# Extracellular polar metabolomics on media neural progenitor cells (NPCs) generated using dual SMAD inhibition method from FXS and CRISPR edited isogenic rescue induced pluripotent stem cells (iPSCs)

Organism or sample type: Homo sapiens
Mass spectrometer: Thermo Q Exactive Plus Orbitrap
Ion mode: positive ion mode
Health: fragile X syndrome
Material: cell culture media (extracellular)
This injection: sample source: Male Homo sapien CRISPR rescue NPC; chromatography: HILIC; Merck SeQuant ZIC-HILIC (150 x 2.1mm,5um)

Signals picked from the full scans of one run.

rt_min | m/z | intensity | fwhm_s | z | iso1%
8.00 | 136.048 | 2.5e5 | 10 | - | -
8.00 | 296.020 | 2.4e5 | 9 | - | -
8.00 | 435.057 | 1.9e5 | 9 | - | -
8.00 | 280.043 | 1.6e5 | 24 | - | -
8.00 | 244.079 | 1.5e5 | 23 | - | -
8.00 | 124.041 | 1.3e5 | 27 | - | -
8.00 | 194.077 | 1.2e5 | 7 | - | -
8.00 | 200.184 | 1.1e5 | 10 | - | -
8.00 | 315.107 | 9.8e4 | 7 | - | -
8.00 | 298.017 | 9.7e4 | 6 | - | -
8.02 | 282.087 | 3.4e5 | 6 | - | -
8.02 | 140.002 | 3.3e5 | 21 | - | -
8.02 | 181.028 | 3.3e5 | 17 | - | -
8.02 | 255.154 | 3.0e5 | 40 | - | -
8.02 | 239.032 | 2.3e5 | 7 | - | -
8.02 | 218.092 | 1.9e5 | 18 | - | -
8.02 | 168.113 | 1.9e5 | 90 | - | -
8.02 | 248.233 | 1.8e5 | 26 | - | -
8.02 | 204.178 | 1.8e5 | 26 | - | -
8.02 | 204.113 | 1.8e5 | 18 | - | -
8.02 | 167.048 | 1.6e5 | 14 | - | -
8.02 | 386.145 | 1.5e5 | 26 | - | -
8.02 | 154.059 | 1.5e5 | 6 | - | -
8.02 | 211.552 | 1.2e5 | 6 | - | -
8.02 | 132.081 | 1.2e5 | 9 | - | -
8.02 | 216.066 | 1.2e5 | 21 | - | -
8.02 | 213.072 | 1.1e5 | 9 | - | -
8.02 | 383.115 | 1.1e5 | 11 | - | -
8.02 | 469.078 | 1.1e5 | 11 | - | -
8.02 | 263.061 | 1.1e5 | 7 | - | -
8.02 | 314.170 | 1.0e5 | 9 | - | -
8.02 | 227.129 | 9.7e4 | 13 | - | -
8.05 | 280.091 | 4.6e5 | 13 | - | -
8.05 | 154.097 | 4.2e5 | 23 | - | -
8.05 | 151.039 | 4.0e5 | 9 | - | -
8.05 | 203.040 | 1.9e5 | 13 | - | -
8.05 | 175.119 | 1.6e5 | 17 | - | -
8.05 | 236.102 | 1.5e5 | 21 | - | -
8.05 | 213.142 | 1.5e5 | 18 | - | -
8.05 | 212.212 | 1.4e5 | 34 | - | -
8.05 | 283.041 | 1.4e5 | 7 | - | -
8.05 | 103.123 | 1.2e5 | 17 | - | -
8.05 | 244.097 | 9.2e4 | 7 | - | -
8.07 | 365.086 | 2.5e5 | 8 | - | -
8.07 | 145.049 | 2.2e5 | 27 | - | -
8.07 | 193.154 | 1.6e5 | 31 | - | -
8.07 | 141.051 | 1.3e5 | 33 | - | -
8.09 | 267.155 | 4.1e5 | 31 | - | -
8.09 | 198.097 | 3.4e5 | 16 | - | -
8.09 | 300.118 | 2.3e5 | 30 | - | -
8.09 | 127.039 | 1.8e5 | 57 | - | -
8.09 | 91.055 | 1.8e5 | 14 | - | -
8.09 | 215.102 | 1.7e5 | 14 | - | -
8.09 | 253.147 | 1.1e5 | 81 | - | -
8.12 | 206.024 | 4.1e5 | 7 | - | -
8.12 | 445.164 | 2.6e5 | 17 | - | -
8.12 | 97.029 | 2.3e5 | 37 | - | -
8.12 | 189.087 | 1.9e5 | 16 | - | -
8.12 | 73.085 | 1.9e5 | 34 | - | -
8.12 | 186.076 | 1.7e5 | 34 | - | -
8.12 | 170.055 | 1.6e5 | 18 | - | -
8.12 | 174.102 | 1.4e5 | 33 | - | -
8.12 | 105.045 | 9.2e4 | 20 | - | -
8.14 | 130.042 | 4.0e5 | 16 | - | -
8.14 | 477.161 | 3.9e5 | 8 | - | -
8.14 | 105.122 | 3.0e5 | 70 | - | -
8.16 | 130.061 | 4.7e5 | 14 | - | -
8.16 | 461.183 | 3.7e5 | 16 | - | -
8.16 | 132.149 | 2.6e5 | 139 | - | -
8.16 | 132.115 | 2.3e5 | 16 | - | -
8.16 | 485.154 | 2.2e5 | 16 | - | -
8.16 | 148.060 | 2.2e5 | 20 | - | -
8.16 | 84.037 | 2.0e5 | 16 | - | -
8.16 | 505.147 | 2.0e5 | 17 | - | -
8.16 | 174.127 | 1.5e5 | 28 | - | -
8.16 | 88.095 | 1.4e5 | 89 | - | -
8.16 | 483.153 | 1.2e5 | 18 | - | -
8.19 | 225.087 | 4.4e5 | 14 | - | -
8.19 | 130.062 | 3.9e5 | 17 | - | -
8.19 | 126.022 | 3.5e5 | 14 | - | -
8.19 | 170.129 | 3.4e5 | 126 | - | -
8.19 | 237.123 | 2.4e5 | 30 | - | -
8.19 | 265.139 | 2.4e5 | 7 | - | -
8.19 | 184.108 | 2.2e5 | 24 | - | -
8.19 | 81.034 | 2.0e5 | 17 | - | -
8.19 | 172.060 | 1.9e5 | 8 | - | -
8.19 | 247.128 | 1.9e5 | 13 | - | -
8.19 | 135.091 | 1.8e5 | 17 | - | -
8.19 | 353.073 | 1.6e5 | 20 | - | -
8.19 | 213.094 | 1.5e5 | 21 | - | -
8.21 | 331.110 | 4.6e5 | 16 | - | -
8.21 | 181.097 | 4.2e5 | 57 | - | -
8.21 | 253.165 | 3.5e5 | 7 | - | -
8.21 | 191.186 | 3.0e5 | 91 | - | -
8.21 | 112.076 | 2.8e5 | 21 | - | -
8.21 | 358.164 | 2.7e5 | 16 | - | -
8.21 | 123.092 | 2.6e5 | 34 | - | -
8.21 | 98.060 | 2.3e5 | 31 | - | -
8.21 | 385.174 | 2.1e5 | 13 | - | -
8.21 | 274.092 | 2.1e5 | 17 | - | -
8.21 | 162.102 | 1.7e5 | 28 | - | -
8.21 | 108.045 | 1.7e5 | 35 | - | -
8.21 | 85.051 | 1.6e5 | 17 | - | -
8.21 | 119.118 | 1.6e5 | 136 | - | -
8.21 | 247.106 | 1.6e5 | 33 | - | -
8.21 | 118.134 | 1.4e5 | 33 | - | -
8.24 | 313.186 | 4.6e5 | 8 | - | -
8.24 | 277.165 | 4.1e5 | 11 | - | -
8.24 | 83.050 | 3.7e5 | 17 | - | -
8.24 | 187.108 | 3.5e5 | 34 | - | -
8.24 | 254.149 | 3.5e5 | 13 | - | -
8.24 | 317.103 | 3.4e5 | 17 | - | -
8.24 | 185.092 | 3.3e5 | 30 | - | -
8.24 | 279.181 | 3.1e5 | 8 | - | -
8.24 | 156.113 | 2.7e5 | 46 | - | -
8.24 | 220.144 | 2.6e5 | 11 | - | -
8.24 | 199.107 | 2.6e5 | 41 | - | -
8.24 | 293.145 | 2.6e5 | 14 | - | -
8.24 | 266.149 | 2.6e5 | 20 | - | -
8.24 | 323.171 | 2.6e5 | 14 | - | -
8.24 | 223.165 | 2.4e5 | 127 | - | -
8.24 | 85.052 | 2.3e5 | 14 | - | -
8.24 | 339.166 | 2.3e5 | 10 | - | -
8.24 | 463.172 | 2.2e5 | 11 | - | -
8.24 | 285.155 | 2.1e5 | 10 | - | -
8.24 | 202.118 | 2.0e5 | 10 | - | -
8.24 | 315.127 | 1.9e5 | 16 | - | -
8.24 | 98.072 | 1.2e5 | 8 | - | -
8.26 | 85.042 | 4.5e5 | 17 | - | -
8.26 | 183.113 | 3.4e5 | 21 | - | -
8.26 | 664.115 | 3.1e5 | 11 | - | -
8.26 | 95.013 | 2.5e5 | 18 | - | -
8.26 | 142.134 | 2.4e5 | 71 | - | -
8.26 | 226.049 | 2.0e5 | 18 | - | -
8.26 | 226.118 | 1.8e5 | 18 | - | -
8.26 | 124.041 | 1.7e5 | 20 | - | -
8.26 | 228.134 | 1.7e5 | 58 | - | -
8.26 | 212.111 | 1.2e5 | 26 | - | -
8.28 | 210.072 | 4.6e5 | 30 | - | -
8.28 | 130.097 | 4.1e5 | 21 | - | -
8.28 | 240.134 | 4.0e5 | 13 | - | -
8.28 | 147.133 | 3.8e5 | 21 | - | -
8.28 | 130.033 | 3.2e5 | 18 | - | -
8.28 | 146.092 | 2.9e5 | 16 | - | -
8.28 | 147.057 | 2.8e5 | 20 | - | -
8.28 | 82.066 | 2.6e5 | 23 | - | -
8.28 | 147.101 | 2.1e5 | 14 | - | -
8.28 | 206.128 | 2.1e5 | 24 | - | -
8.31 | 196.144 | 4.1e5 | 17 | - | -
8.31 | 147.091 | 4.0e5 | 17 | - | -
8.31 | 179.154 | 3.9e5 | 49 | - | -
8.31 | 210.123 | 3.3e5 | 41 | - | -
8.31 | 219.112 | 2.2e5 | 31 | - | -
8.31 | 204.123 | 1.9e5 | 43 | - | -
8.31 | 209.092 | 1.6e5 | 60 | - | -
8.31 | 252.191 | 1.4e5 | 39 | - | -
8.31 | 248.139 | 1.1e5 | 27 | - | -
8.33 | 225.053 | 3.6e5 | 14 | - | -
8.33 | 116.034 | 2.9e5 | 14 | - | -
8.33 | 167.081 | 2.8e5 | 44 | - | -
8.33 | 257.113 | 2.6e5 | 21 | - | -
8.33 | 222.123 | 2.1e5 | 56 | - | -
8.33 | 183.076 | 1.9e5 | 4 | - | -
8.33 | 316.189 | 1.9e5 | 26 | - | -
8.33 | 204.179 | 1.6e5 | 13 | - | -
8.33 | 168.065 | 1.6e5 | 113 | - | -
8.33 | 134.081 | 1.3e5 | 33 | - | -
8.33 | 148.086 | 1.3e5 | 21 | - | -
8.33 | 248.233 | 1.3e5 | 47 | - | -
8.33 | 339.373 | 1.0e5 | 43 | - | -
8.35 | 139.086 | 4.6e5 | 104 | - | -
8.35 | 165.102 | 4.5e5 | 107 | - | -
8.35 | 94.065 | 2.1e5 | 23 | - | -
8.35 | 175.119 | 2.0e5 | 27 | - | -
8.35 | 118.134 | 1.4e5 | 44 | - | -
8.35 | 164.128 | 1.2e5 | 57 | - | -
8.35 | 89.071 | 9.4e4 | 69 | - | -
8.35 | 118.065 | 8.8e4 | 27 | - | -
8.38 | 155.042 | 2.7e5 | 19 | - | -
8.38 | 197.092 | 1.9e5 | 48 | - | -
8.38 | 161.128 | 1.1e5 | 86 | - | -
8.38 | 119.083 | 8.3e4 | 55 | - | -
8.40 | 301.099 | 1.6e5 | 10 | - | -
8.42 | 294.202 | 3.1e5 | 87 | - | -
8.42 | 358.218 | 2.7e5 | 58 | - | -
8.42 | 268.186 | 2.5e5 | 61 | - | -
8.42 | 222.076 | 2.3e5 | 13 | - | -
8.42 | 73.077 | 1.7e5 | 55 | - | -
8.42 | 179.081 | 1.6e5 | 29 | - | -
8.42 | 146.129 | 1.5e5 | 96 | - | -
8.42 | 254.102 | 1.1e5 | 16 | - | -
8.42 | 231.153 | 1.0e5 | 11 | - | -
8.42 | 142.050 | 9.3e4 | 53 | - | -
8.42 | 127.050 | 8.4e4 | 42 | - | -
8.42 | 176.070 | 7.9e4 | 39 | - | -
8.42 | 134.117 | 7.4e4 | 85 | - | -
8.45 | 201.123 | 3.4e5 | 124 | - | -
8.45 | 163.086 | 1.7e5 | 55 | - | -
8.45 | 221.092 | 1.3e5 | 26 | - | -
8.45 | 214.155 | 1.0e5 | 47 | - | -
